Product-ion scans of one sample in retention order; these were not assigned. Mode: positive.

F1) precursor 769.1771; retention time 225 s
279.046 1000
207.024 922
463.081 239
535.101 237
135.003 175
391.060 160
91.888 54
319.039 41
257.064 29
301.073 27

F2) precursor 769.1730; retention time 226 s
207.024 1000
279.046 988
535.100 246
463.081 219
391.060 150
135.003 130
301.073 58
319.037 49
257.063 47
736.485 31

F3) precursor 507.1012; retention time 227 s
291.040 1000
363.061 925
191.023 538
263.044 401
237.028 394
435.081 388
345.050 364
309.050 267
173.013 266
217.040 218

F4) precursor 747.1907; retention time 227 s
279.046 1000
207.024 495
135.003 118
175.827 32
327.248 30
107.078 26

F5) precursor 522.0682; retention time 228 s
233.982 1000
278.009 505
378.025 248
251.994 182
306.004 179
205.988 153
177.993 78
234.004 77
157.825 69
292.884 69

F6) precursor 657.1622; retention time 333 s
351.067 1000
279.046 962
207.024 708
135.003 123
351.112 34
351.022 30
205.030 27
91.890 18
470.297 18
220.240 17

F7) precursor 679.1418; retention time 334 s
279.046 1000
207.024 672
351.067 444
135.003 93
607.123 60
91.889 51
463.080 48
535.101 48
484.528 31
592.157 31

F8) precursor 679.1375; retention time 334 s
279.046 1000
207.024 686
351.067 580
135.003 109
535.102 39
463.082 37
421.154 26
431.016 24
494.087 24
145.988 22

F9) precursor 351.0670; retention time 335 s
207.024 1000
279.046 824
135.003 271
351.067 198
179.030 16

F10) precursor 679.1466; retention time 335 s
279.046 1000
207.024 785
351.067 430
135.003 104
535.107 64
607.126 41
391.066 38
350.935 38
446.473 36
519.295 34

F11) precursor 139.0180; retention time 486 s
56.965 1000
97.991 94
116.002 30
98.097 21
97.065 19
111.092 18
97.076 12
113.964 11

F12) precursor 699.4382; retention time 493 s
369.196 1000
387.207 331
269.107 132
351.185 94
333.175 92
229.076 92
635.155 43
518.890 40
173.863 39
162.079 39

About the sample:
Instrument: Q Exactive
Sample: method: reverse phase C18, positive ESI, Q Exactive; extract: methanol-water 1:1; material: Pickles
Dataset: Burger ingredients common human diet
